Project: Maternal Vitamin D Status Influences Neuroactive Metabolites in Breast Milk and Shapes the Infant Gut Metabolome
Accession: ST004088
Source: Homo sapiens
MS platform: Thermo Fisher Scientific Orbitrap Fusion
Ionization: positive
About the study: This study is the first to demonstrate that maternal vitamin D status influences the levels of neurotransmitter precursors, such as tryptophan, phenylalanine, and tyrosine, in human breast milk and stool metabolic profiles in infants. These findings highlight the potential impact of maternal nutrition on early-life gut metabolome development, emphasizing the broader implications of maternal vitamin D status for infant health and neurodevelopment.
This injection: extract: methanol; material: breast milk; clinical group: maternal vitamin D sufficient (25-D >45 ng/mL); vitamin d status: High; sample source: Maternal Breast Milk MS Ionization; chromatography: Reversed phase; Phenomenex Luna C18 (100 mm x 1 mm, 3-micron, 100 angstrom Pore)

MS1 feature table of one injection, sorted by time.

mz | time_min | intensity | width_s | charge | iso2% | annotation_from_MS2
129.0546 | 0.11 | 1.9e5 | 10 | - | - |
371.3012 | 0.13 | 1.4e5 | 6 | 1 | - |
371.3290 | 0.16 | 1.2e5 | 45 | - | - |
371.3006 | 0.21 | 1.2e5 | 8 | - | - |
129.0546 | 0.22 | 2.0e5 | 5 | - | - |
371.3010 | 0.32 | 1.6e5 | 12 | 1 | - |
129.0546 | 0.44 | 1.9e5 | 19 | - | - |
371.3013 | 0.65 | 1.4e5 | 22 | 1 | - |
129.0546 | 0.73 | 2.0e5 | 17 | - | - |
371.3008 | 0.88 | 1.3e5 | 17 | - | - |
371.3018 | 0.93 | 1.3e5 | 14 | 1 | - |
129.0546 | 1.03 | 2.0e5 | 10 | - | - |
371.3017 | 1.03 | 1.3e5 | 10 | - | - |
115.9641 | 1.05 | 1.2e5 | 9 | - | - |
116.9719 | 1.05 | 1.2e5 | 9 | - | - |
139.9879 | 1.06 | 1.3e5 | 8 | - | - |
184.9855 | 1.06 | 2.8e5 | 8 | 1 | 42 |
129.0546 | 1.10 | 1.8e5 | 2 | - | - |
129.0546 | 1.15 | 2.0e5 | 16 | - | - |
371.3010 | 1.18 | 1.3e5 | 8 | - | - |
128.0192 | 1.30 | 1.4e6 | 2 | 1 | 1 |
123.0404 | 1.32 | 2.9e5 | 9 | 1 | 15 |
128.0192 | 1.32 | 1.6e6 | 5 | 1 | 14 |
125.9862 | 1.32 | 8.3e5 | 9 | 1 | - |
151.0352 | 1.32 | 8.1e5 | 10 | 1 | 14 |
110.0087 | 1.32 | 5.9e5 | 9 | 1 | 12 |
143.9968 | 1.32 | 3.5e5 | 11 | 1 | - |
100.0244 | 1.32 | 3.0e5 | 10 | 1 | 18 |
105.0033 | 1.32 | 2.9e5 | 10 | 1 | 15 |
102.9703 | 1.32 | 2.6e5 | 10 | - | - |
132.9982 | 1.32 | 2.4e5 | 9 | 1 | 12 |
167.0128 | 1.32 | 1.9e5 | 9 | 1 | - |
156.0142 | 1.32 | 1.9e5 | 10 | 1 | 15 |
409.2704 | 1.44 | 2.6e6 | 10 | 1 | 6 |
393.2970 | 1.44 | 9.5e5 | 13 | 1 | 3 |
274.8732 | 1.45 | 1.7e5 | 8 | - | - |
258.8993 | 1.45 | 1.3e5 | 7 | - | - |
122.9245 | 1.46 | 1.8e5 | 7 | - | - |
175.1189 | 1.47 | 1.6e5 | 15 | 1 | - | C6H15N4O2+
104.1070 | 1.51 | 7.7e5 | 10 | - | - | C5H14NO [M]+
162.1124 | 1.53 | 2.1e6 | 11 | 1 | - | C7H16NO3+
114.0662 | 1.55 | 2.4e5 | 10 | 1 | - |
129.0546 | 1.56 | 1.6e5 | 12 | - | - |
241.0311 | 1.61 | 1.7e5 | 7 | 1 | 9 | C6H13N2O4S2+
371.3287 | 1.61 | 1.4e5 | 8 | - | - |
211.5521 | 1.63 | 1.7e5 | 5 | - | - |
365.1051 | 1.64 | 2.6e6 | 5 | 1 | 2 |
381.0783 | 1.65 | 4.0e6 | 6 | 1 | 6 |
354.1082 | 1.65 | 3.4e5 | 5 | 2 | - |
362.0971 | 1.65 | 2.7e5 | 6 | 2 | - |
443.0477 | 1.66 | 1.9e5 | 8 | 1 | 11 |
525.1654 | 1.66 | 1.5e5 | 6 | 2 | - |
533.1542 | 1.66 | 1.3e5 | 7 | 2 | - |
448.1656 | 1.66 | 1.2e5 | 7 | - | - |
541.6421 | 1.67 | 1.1e5 | 10 | - | - |
462.1812 | 1.68 | 1.5e5 | 10 | 1 | - |
148.0604 | 1.69 | 8.4e5 | 12 | 1 | - |
432.1707 | 1.69 | 3.8e5 | 13 | 1 | 3 |
491.1795 | 1.69 | 2.3e5 | 13 | 1 | - |
130.0499 | 1.70 | 2.4e5 | 13 | 1 | - |
129.0546 | 1.71 | 1.5e5 | 3 | - | - |
132.0767 | 1.72 | 1.1e6 | 9 | - | - |
184.0732 | 1.73 | 7.5e6 | 11 | 1 | 1 |
490.1759 | 1.73 | 1.2e6 | 13 | - | - |
526.1889 | 1.73 | 1.1e5 | 10 | 1 | - |
258.1097 | 1.74 | 6.5e6 | 12 | 1 | 1 | C8H21NO6P+
129.0546 | 1.74 | 1.6e5 | 2 | - | - |
127.0389 | 1.76 | 8.4e5 | 7 | - | - |
360.1500 | 1.78 | 4.6e5 | 37 | - | - |
163.0600 | 1.79 | 3.8e6 | 26 | - | - |
204.1230 | 1.79 | 5.3e5 | 2 | - | - |
505.1757 | 1.79 | 1.8e5 | 18 | - | - |
146.0528 | 1.79 | 1.3e5 | 25 | - | - |
343.1229 | 1.80 | 1.1e7 | 27 | 1 | 2 |
325.1124 | 1.80 | 1.1e7 | 27 | 1 | 2 |
386.1654 | 1.80 | 1.1e5 | 20 | - | - |
145.0494 | 1.82 | 2.1e6 | 26 | - | - | C6H9O4+
127.0389 | 1.82 | 9.3e5 | 6 | 1 | - |
307.1023 | 1.82 | 1.7e5 | 26 | 1 | - |
388.1810 | 1.83 | 6.4e5 | 25 | - | - |
403.1556 | 1.85 | 1.2e5 | 13 | - | - |
204.1229 | 1.86 | 2.2e6 | 7 | 1 | - | C9H18NO4+
164.0634 | 1.86 | 2.6e5 | 25 | - | - |
116.0706 | 1.86 | 2.1e5 | 13 | 1 | - | C5H10NO2+
181.0707 | 1.86 | 1.3e5 | 17 | - | - |
289.0917 | 1.87 | 2.1e5 | 26 | - | - | C12H17O8+
271.0811 | 1.87 | 2.0e5 | 26 | 1 | - |
635.2382 | 1.94 | 3.2e5 | 25 | 1 | - |
489.1807 | 2.00 | 1.1e6 | 12 | 1 | 3 |
309.1179 | 2.00 | 5.0e5 | 13 | 1 | 2 |
471.1703 | 2.00 | 4.4e5 | 16 | - | - |
506.2073 | 2.00 | 1.3e5 | 29 | 1 | - |
181.0706 | 2.02 | 1.1e5 | 2 | - | - |
204.1229 | 2.03 | 8.6e5 | 8 | - | - |
118.0863 | 2.03 | 1.5e5 | 8 | - | - |
460.2020 | 2.04 | 1.8e5 | 7 | 1 | - |
512.1968 | 2.04 | 1.1e5 | 12 | - | - |
218.1386 | 2.05 | 2.3e5 | 6 | 1 | - |
370.0831 | 2.10 | 5.8e5 | 23 | 2 | - |
362.0972 | 2.10 | 1.6e5 | 15 | 1 | - |
541.1404 | 2.11 | 2.4e5 | 13 | 1 | 17 |
371.0832 | 2.16 | 2.3e5 | 17 | 1 | 7 |
442.0399 | 2.19 | 1.4e5 | 30 | - | - |
371.3006 | 2.19 | 1.1e5 | 3 | 1 | - |
172.9770 | 2.27 | 1.5e5 | 27 | - | - |
129.0546 | 2.39 | 1.7e5 | 39 | - | - |
129.0546 | 2.44 | 1.7e5 | 5 | - | - |
371.3007 | 2.44 | 1.2e5 | 11 | - | - |
113.9637 | 2.46 | 1.3e5 | 28 | - | - |
141.9586 | 2.48 | 1.7e5 | 27 | - | - |
129.0546 | 2.51 | 1.8e5 | 2 | - | - |
129.0546 | 2.56 | 1.8e5 | 4 | - | - |
129.0546 | 2.63 | 1.9e5 | 3 | - | - |
371.3007 | 2.63 | 1.2e5 | 12 | 1 | - |
371.3289 | 2.66 | 1.2e5 | 80 | 1 | - |
129.0546 | 2.85 | 2.0e5 | 31 | - | - |
634.2171 | 2.87 | 1.3e6 | 19 | 1 | - | C23H40NO19+
123.0553 | 2.93 | 3.4e5 | 6 | 1 | - |
344.5727 | 2.93 | 1.7e5 | 15 | 2 | - |
292.1026 | 2.94 | 1.4e5 | 11 | 1 | - |
371.3007 | 2.94 | 1.3e5 | 15 | 1 | - |
454.1549 | 2.96 | 5.7e5 | 10 | 1 | 4 | C17H28NO13+
169.0356 | 3.03 | 1.8e5 | 9 | 1 | - |
218.1387 | 3.10 | 1.5e5 | 14 | 1 | - |
371.3007 | 3.10 | 1.2e5 | 9 | - | - |
370.0830 | 3.21 | 1.3e5 | 48 | - | - |
512.1966 | 3.21 | 1.2e5 | 16 | - | - |
129.0546 | 3.23 | 1.8e5 | 5 | - | - |
371.3007 | 3.30 | 1.1e5 | 4 | - | - |
259.1036 | 3.31 | 1.2e5 | 14 | - | - |
371.3006 | 3.41 | 1.1e5 | 6 | 1 | - |
129.0546 | 3.43 | 1.8e5 | 4 | - | - |
132.1019 | 3.43 | 1.5e5 | 30 | 1 | - | C6H14NO2+
129.0546 | 3.50 | 1.8e5 | 3 | - | - |
371.3007 | 3.51 | 1.3e5 | 17 | 1 | - |
129.0546 | 3.55 | 1.8e5 | 4 | - | - |
129.0546 | 3.60 | 1.8e5 | 6 | - | - |
291.9511 | 3.61 | 1.6e5 | 35 | - | - |
129.0546 | 3.70 | 1.8e5 | 5 | - | - |
129.0546 | 3.80 | 1.9e5 | 7 | - | - |
371.3010 | 3.84 | 1.3e5 | 11 | 1 | - |
129.0546 | 3.91 | 1.7e5 | 2 | - | - |
129.0546 | 3.94 | 1.7e5 | 2 | - | - |
129.0546 | 3.96 | 1.8e5 | 4 | - | - |
371.3008 | 3.96 | 1.2e5 | 13 | - | - |
129.0546 | 4.04 | 1.7e5 | 2 | - | - |
371.3009 | 4.05 | 1.3e5 | 9 | - | - |
129.0546 | 4.15 | 1.8e5 | 7 | - | - | C6H9O3+
371.3009 | 4.20 | 1.4e5 | 9 | - | - |
371.3009 | 4.34 | 1.2e5 | 12 | - | - |
371.3009 | 4.46 | 1.2e5 | 8 | 1 | - |
371.3014 | 4.53 | 1.2e5 | 13 | - | - |
129.0546 | 4.64 | 1.7e5 | 3 | - | - |
129.0546 | 4.69 | 1.8e5 | 3 | - | - |
645.7251 | 4.70 | 2.2e5 | 23 | 2 | - |
371.3009 | 4.73 | 1.1e5 | 17 | - | - |
129.0546 | 4.75 | 1.8e5 | 7 | - | - |
129.0546 | 4.86 | 1.7e5 | 5 | - | - |
371.3008 | 4.94 | 1.2e5 | 12 | 1 | - |
129.0546 | 5.01 | 1.9e5 | 7 | - | - |
371.3009 | 5.07 | 1.1e5 | 9 | 1 | - |
129.0546 | 5.10 | 1.8e5 | 8 | - | - | C6H9O3+
371.3009 | 5.19 | 1.2e5 | 8 | 1 | - |
129.0546 | 5.27 | 1.8e5 | 16 | - | - | C6H9O3+
371.3013 | 5.31 | 1.2e5 | 19 | - | - |
371.3007 | 5.52 | 1.1e5 | 8 | 1 | - |
371.3008 | 5.63 | 1.4e5 | 12 | 1 | - |
129.0546 | 5.85 | 1.7e5 | 6 | - | - |
371.3008 | 5.89 | 1.3e5 | 11 | 1 | - |
129.0546 | 5.95 | 1.7e5 | 2 | - | - |
371.3012 | 6.00 | 1.2e5 | 13 | - | - |
129.0546 | 6.03 | 1.8e5 | 4 | - | - |
371.3006 | 6.08 | 1.3e5 | 3 | - | - |
129.0546 | 6.10 | 1.8e5 | 4 | - | - |
129.0546 | 6.28 | 1.8e5 | 6 | - | - |
371.3007 | 6.28 | 1.1e5 | 12 | 1 | - |
371.3013 | 6.31 | 1.2e5 | 6 | - | - |
129.0546 | 6.32 | 1.7e5 | 3 | - | - |
371.3009 | 6.39 | 1.1e5 | 8 | - | - |
129.0546 | 6.47 | 1.7e5 | 7 | - | - |
129.0546 | 6.49 | 1.8e5 | 6 | - | - |
141.9586 | 6.53 | 2.7e5 | 401 | - | - |
129.0546 | 6.64 | 1.7e5 | 4 | - | - |
371.3008 | 6.66 | 1.1e5 | 11 | - | - |
129.0546 | 6.72 | 1.7e5 | 4 | - | - |
371.3013 | 6.82 | 1.1e5 | 17 | - | - |
232.1543 | 6.85 | 1.2e5 | 25 | 1 | - | CAR 4:0, C11H21NO4 [M+H]+
166.0863 | 6.85 | 1.1e5 | 18 | - | - | C9H12NO2+
129.0546 | 6.91 | 1.8e5 | 9 | - | - |
129.0546 | 6.99 | 1.7e5 | 4 | - | - |
371.3010 | 7.13 | 1.2e5 | 12 | - | - |
371.3290 | 7.15 | 1.1e5 | 85 | - | - |
129.0546 | 7.16 | 1.8e5 | 9 | - | - |
129.0546 | 7.18 | 1.7e5 | 2 | - | - |
371.3011 | 7.22 | 1.3e5 | 5 | 1 | - |
129.0546 | 7.26 | 1.6e5 | 4 | - | - |
371.3009 | 7.37 | 1.1e5 | 11 | 1 | - |
129.0546 | 7.41 | 1.7e5 | 10 | - | - |
371.3009 | 7.54 | 1.3e5 | 11 | 1 | - |
129.0546 | 7.56 | 1.7e5 | 7 | - | - |
129.0546 | 7.72 | 1.7e5 | 15 | - | - |
371.3013 | 7.72 | 1.2e5 | 10 | - | - |
371.3010 | 7.81 | 1.2e5 | 15 | 1 | - |
129.0546 | 8.03 | 1.6e5 | 4 | - | - |
129.0546 | 8.11 | 1.6e5 | 7 | - | - |
371.3008 | 8.15 | 1.2e5 | 13 | 1 | - |
371.3010 | 8.28 | 1.3e5 | 14 | 1 | - |
129.0546 | 8.41 | 1.7e5 | 24 | - | - |
371.3010 | 8.56 | 1.2e5 | 11 | 1 | - |
179.0927 | 8.75 | 1.5e5 | 174 | - | - | C8H11N4O+
129.0546 | 8.77 | 1.7e5 | 11 | - | - |
371.3008 | 8.86 | 1.1e5 | 10 | 1 | - |
129.0546 | 8.94 | 1.5e5 | 6 | - | - |
129.0546 | 9.06 | 1.5e5 | 2 | - | - |
129.0546 | 9.12 | 1.5e5 | 4 | - | - |
371.3008 | 9.22 | 1.1e5 | 20 | 1 | - |
129.0546 | 9.31 | 1.5e5 | 16 | - | - |
220.1179 | 9.51 | 4.3e5 | 8 | 1 | - | pantothenic acid, C9H17NO5 [M+H]+
129.0546 | 9.51 | 1.6e5 | 4 | - | - |
240.1805 | 9.61 | 1.3e5 | 30 | - | - |
371.3007 | 9.67 | 1.1e5 | 13 | 1 | - |
129.0546 | 9.71 | 1.5e5 | 11 | - | - |
129.0546 | 9.76 | 1.5e5 | 11 | - | - |
246.1699 | 9.79 | 3.3e5 | 9 | - | - |
113.9637 | 9.82 | 4.4e5 | 205 | - | - |
129.0546 | 10.06 | 1.5e5 | 9 | - | - |
129.0546 | 10.19 | 1.5e5 | 5 | - | - |
371.3007 | 10.23 | 1.2e5 | 22 | - | - |
129.0546 | 10.29 | 1.4e5 | 4 | - | - |
129.0546 | 10.35 | 1.4e5 | 3 | - | - |
239.1488 | 10.38 | 6.5e5 | 13 | 1 | - | C10H23O6+
284.2066 | 10.41 | 5.6e5 | 12 | 1 | 1 |
129.0546 | 10.57 | 1.4e5 | 9 | - | - |
129.0546 | 10.78 | 1.3e5 | 2 | - | - |
113.9637 | 10.79 | 4.4e5 | 39 | - | - |
113.9637 | 10.83 | 4.4e5 | 4 | - | - |
129.0546 | 10.83 | 1.3e5 | 3 | - | - |
129.0546 | 10.87 | 1.4e5 | 6 | - | - |
113.9637 | 10.90 | 4.2e5 | 6 | - | - |
158.9613 | 10.90 | 3.6e5 | 128 | - | - |
283.1749 | 10.92 | 7.3e5 | 9 | 1 | 1 |
328.2328 | 10.92 | 7.0e5 | 9 | 1 | 1 |
300.2016 | 10.92 | 3.1e5 | 9 | 1 | - | C12H26O7 [M+NH4]+
129.0546 | 10.99 | 1.4e5 | 3 | - | - |
129.0546 | 11.05 | 1.4e5 | 5 | - | - |
129.0546 | 11.14 | 1.3e5 | 3 | - | - |
129.0546 | 11.17 | 1.3e5 | 2 | - | - |
129.0546 | 11.24 | 1.3e5 | 2 | - | - |
371.3280 | 11.27 | 1.4e5 | 3 | - | - |
158.9613 | 11.28 | 4.6e5 | 22 | 1 | - |
186.9562 | 11.29 | 4.9e5 | 144 | 1 | - |
115.9641 | 11.29 | 1.3e5 | 670 | - | - |
327.2012 | 11.30 | 8.5e5 | 8 | 1 | 2 | C14H30O8 [M+H]+
344.2278 | 11.30 | 7.2e5 | 8 | 1 | 2 | C14H30O8 [M+NH4]+
416.3731 | 11.30 | 3.2e5 | 466 | - | - |
128.9508 | 11.30 | 1.5e5 | 562 | - | - |
372.2589 | 11.30 | 1.0e6 | 7 | 1 | 2 |
113.9637 | 11.30 | 4.8e5 | 21 | - | - |
182.9852 | 11.30 | 1.4e5 | 584 | - | - |
371.3289 | 11.31 | 1.7e5 | 7 | - | - |
129.0546 | 11.32 | 1.8e5 | 13 | - | - |
147.0652 | 11.33 | 1.3e5 | 151 | - | - |
349.1832 | 11.33 | 1.2e5 | 8 | - | - |
113.9637 | 11.36 | 4.7e5 | 7 | - | - |
182.1903 | 11.42 | 2.3e5 | 9 | 1 | - |
260.1856 | 11.44 | 1.5e5 | 8 | 1 | - |
371.2270 | 11.59 | 4.7e5 | 9 | - | - |
388.2537 | 11.60 | 5.7e5 | 9 | 1 | 3 |
416.2850 | 11.60 | 4.4e5 | 8 | 1 | 3 |
372.2309 | 11.62 | 1.1e5 | 8 | 1 | - |
113.9637 | 11.68 | 4.0e5 | 39 | - | - |
129.0546 | 11.70 | 1.3e5 | 2 | - | - |
129.0546 | 11.74 | 1.4e5 | 6 | - | - |
415.2534 | 11.87 | 4.8e5 | 8 | 1 | 3 |
432.2798 | 11.88 | 4.7e5 | 8 | 1 | - |
460.3110 | 11.88 | 3.2e5 | 8 | 1 | 4 |
129.0546 | 12.02 | 1.3e5 | 6 | - | - |
129.0546 | 12.10 | 1.3e5 | 5 | - | - |
476.3059 | 12.13 | 3.8e5 | 9 | 1 | - |
459.2794 | 12.13 | 3.6e5 | 9 | 1 | 4 |
504.3371 | 12.13 | 2.6e5 | 8 | 1 | 5 |
129.0546 | 12.20 | 1.4e5 | 10 | - | - |
186.9562 | 12.21 | 4.0e5 | 33 | - | - |
113.9637 | 12.27 | 3.9e5 | 10 | - | - |
186.9562 | 12.30 | 4.0e5 | 3 | - | - |
205.0794 | 12.31 | 2.1e5 | 8 | 1 | 5 |
548.3633 | 12.31 | 1.5e5 | 9 | 1 | - |
503.3055 | 12.33 | 2.6e5 | 9 | 1 | 5 |
520.3320 | 12.34 | 2.8e5 | 10 | 1 | 5 | C22H50NO12+
186.9562 | 12.40 | 3.9e5 | 6 | - | - |
113.9637 | 12.42 | 3.8e5 | 14 | - | - |
129.0546 | 12.45 | 1.3e5 | 4 | - | - |
564.3580 | 12.51 | 1.9e5 | 9 | 1 | 6 | C24H54NO13+
547.3317 | 12.52 | 1.8e5 | 9 | 1 | 7 |
186.9562 | 12.61 | 3.9e5 | 12 | - | - |
186.9562 | 12.68 | 3.9e5 | 7 | - | - |
608.3841 | 12.69 | 1.1e5 | 8 | 1 | 8 | C26H54O14 [M+NH4]+
113.9637 | 12.71 | 3.7e5 | 12 | - | - |
129.0546 | 12.74 | 1.3e5 | 10 | - | - |
113.9637 | 12.79 | 3.7e5 | 7 | - | - |
186.9562 | 12.82 | 3.9e5 | 7 | - | - |
129.0546 | 12.85 | 1.3e5 | 3 | - | - |
186.9562 | 12.88 | 3.9e5 | 4 | - | - |
222.1852 | 12.89 | 2.9e5 | 7 | 1 | - | C14H24NO+
179.0637 | 12.89 | 1.7e5 | 13 | 1 | - |
129.0546 | 12.92 | 1.2e5 | 3 | - | - |
113.9637 | 12.93 | 3.7e5 | 9 | - | - |
129.0546 | 12.94 | 1.2e5 | 2 | - | - |
167.0703 | 12.95 | 2.5e5 | 7 | 1 | - | C9H11O3+
129.0546 | 12.99 | 1.3e5 | 2 | - | - |
129.0546 | 13.03 | 1.2e5 | 3 | - | - |
186.9562 | 13.07 | 3.9e5 | 10 | - | - |
129.0546 | 13.11 | 1.2e5 | 5 | - | - |
113.9637 | 13.15 | 3.7e5 | 22 | - | - |
129.0546 | 13.32 | 1.3e5 | 5 | - | - |
251.1853 | 13.33 | 1.2e5 | 18 | 1 | - |
129.0546 | 13.37 | 1.3e5 | 6 | - | - |
186.9562 | 13.41 | 4.0e5 | 49 | - | - |
129.0546 | 13.53 | 1.2e5 | 3 | - | - |
129.0546 | 13.71 | 1.2e5 | 12 | - | - |
129.0546 | 13.79 | 1.2e5 | 5 | - | - |
129.0546 | 13.90 | 1.2e5 | 7 | - | - |
130.1227 | 13.98 | 1.1e5 | 10 | 1 | - |
129.0546 | 14.00 | 1.2e5 | 4 | - | - |
113.9637 | 14.03 | 3.3e5 | 7 | - | - |
129.0546 | 14.09 | 1.3e5 | 4 | - | - |
129.0546 | 14.14 | 1.2e5 | 3 | - | - |
113.9637 | 14.15 | 3.4e5 | 12 | - | - |
129.0546 | 14.21 | 1.2e5 | 4 | - | - |
129.0546 | 14.30 | 1.2e5 | 2 | - | - |
186.9562 | 14.32 | 3.8e5 | 8 | - | - |
129.0546 | 14.38 | 1.2e5 | 5 | - | - |
113.9637 | 14.41 | 3.3e5 | 9 | - | - |
129.0546 | 14.42 | 1.2e5 | 3 | - | - |
309.2271 | 14.43 | 1.5e5 | 15 | - | - |
129.0546 | 14.48 | 1.2e5 | 2 | - | - |
129.0546 | 14.55 | 1.2e5 | 4 | - | - |
183.0780 | 14.58 | 9.4e5 | 9 | 1 | - | C6H15O4P [M+H]+
155.0468 | 14.58 | 1.3e5 | 8 | - | - |
129.0546 | 14.58 | 1.2e5 | 3 | - | - |
129.0546 | 14.63 | 1.2e5 | 3 | - | - |
186.9562 | 14.66 | 3.9e5 | 18 | - | - |
129.0546 | 14.68 | 1.2e5 | 3 | - | - |
186.9562 | 14.68 | 3.8e5 | 3 | - | - |
113.9637 | 14.68 | 3.3e5 | 15 | - | - |
113.9637 | 14.74 | 3.2e5 | 5 | - | - |
171.1492 | 14.82 | 3.7e5 | 5 | 1 | - |
129.0546 | 14.82 | 1.2e5 | 2 | - | - |
186.9562 | 14.86 | 3.8e5 | 4 | - | - |
113.9637 | 14.86 | 3.3e5 | 31 | - | - |
148.0869 | 14.98 | 1.5e5 | 15 | - | - |
186.9562 | 15.00 | 4.0e5 | 8 | - | - |
129.0546 | 15.05 | 1.2e5 | 10 | - | - |
251.1641 | 15.12 | 1.4e5 | 8 | 1 | - | C15H23O3+
129.0546 | 15.12 | 1.2e5 | 6 | - | - |
186.9562 | 15.17 | 3.9e5 | 10 | - | - |
129.0546 | 15.23 | 1.2e5 | 6 | - | - |
186.9562 | 15.28 | 3.9e5 | 12 | - | - |
129.0546 | 15.32 | 1.2e5 | 9 | - | - |
154.9902 | 15.33 | 3.2e5 | 324 | - | - |
113.9637 | 15.33 | 3.1e5 | 3 | - | - |
113.9637 | 15.39 | 3.2e5 | 8 | - | - |
129.0546 | 15.46 | 1.2e5 | 3 | - | - |
113.9637 | 15.51 | 3.1e5 | 7 | - | - |
136.0215 | 15.61 | 3.6e6 | 6 | - | - |
129.0546 | 15.61 | 1.2e5 | 14 | - | - |
113.9637 | 15.64 | 3.0e5 | 29 | - | - |
138.0172 | 15.70 | 3.4e5 | 5 | - | - |
144.1383 | 15.72 | 2.2e5 | 9 | 1 | - |
136.0214 | 15.74 | 9.9e6 | 14 | 1 | 4 |
138.0172 | 15.78 | 4.1e5 | 10 | 1 | - |
129.0546 | 15.86 | 1.2e5 | 4 | - | - |
136.0214 | 15.89 | 6.2e6 | 4 | - | - |
129.0547 | 15.91 | 1.1e5 | 3 | - | - |
543.9828 | 15.94 | 1.3e5 | 217 | 1 | - |
136.0215 | 15.94 | 4.9e6 | 5 | - | - |
129.0547 | 15.96 | 1.1e5 | 2 | - | - |
186.9562 | 15.99 | 3.8e5 | 36 | - | - |
129.0546 | 16.01 | 1.1e5 | 5 | - | - |
136.0215 | 16.06 | 3.6e6 | 10 | - | - |
129.0546 | 16.07 | 1.1e5 | 5 | - | - |
154.9902 | 16.12 | 3.3e5 | 126 | - | - |
113.9637 | 16.16 | 3.0e5 | 59 | - | - |
129.0546 | 16.17 | 1.2e5 | 5 | - | - |
136.0215 | 16.22 | 2.1e6 | 13 | - | - |
337.1982 | 16.24 | 2.5e5 | 9 | - | - |
186.9562 | 16.35 | 3.9e5 | 35 | - | - |
136.0216 | 16.37 | 1.3e6 | 4 | - | - |
139.0754 | 16.54 | 1.6e5 | 15 | - | - |
129.0546 | 16.55 | 1.2e5 | 5 | - | - |
129.0546 | 16.58 | 1.2e5 | 5 | - | - |
303.0583 | 16.69 | 2.4e5 | 62 | 1 | - |
129.0546 | 16.71 | 1.1e5 | 14 | - | - |
213.1461 | 16.73 | 4.7e5 | 4 | - | - |
213.1459 | 16.84 | 2.1e6 | 10 | - | - |
115.1118 | 16.84 | 2.9e5 | 9 | 1 | - | C7H15O+
236.2220 | 16.84 | 1.2e5 | 14 | - | - |
191.1640 | 16.85 | 3.1e6 | 10 | 1 | 1 | C10H23O3+
173.1536 | 16.85 | 2.9e5 | 10 | 1 | - |
214.1494 | 16.86 | 2.1e5 | 10 | - | - |
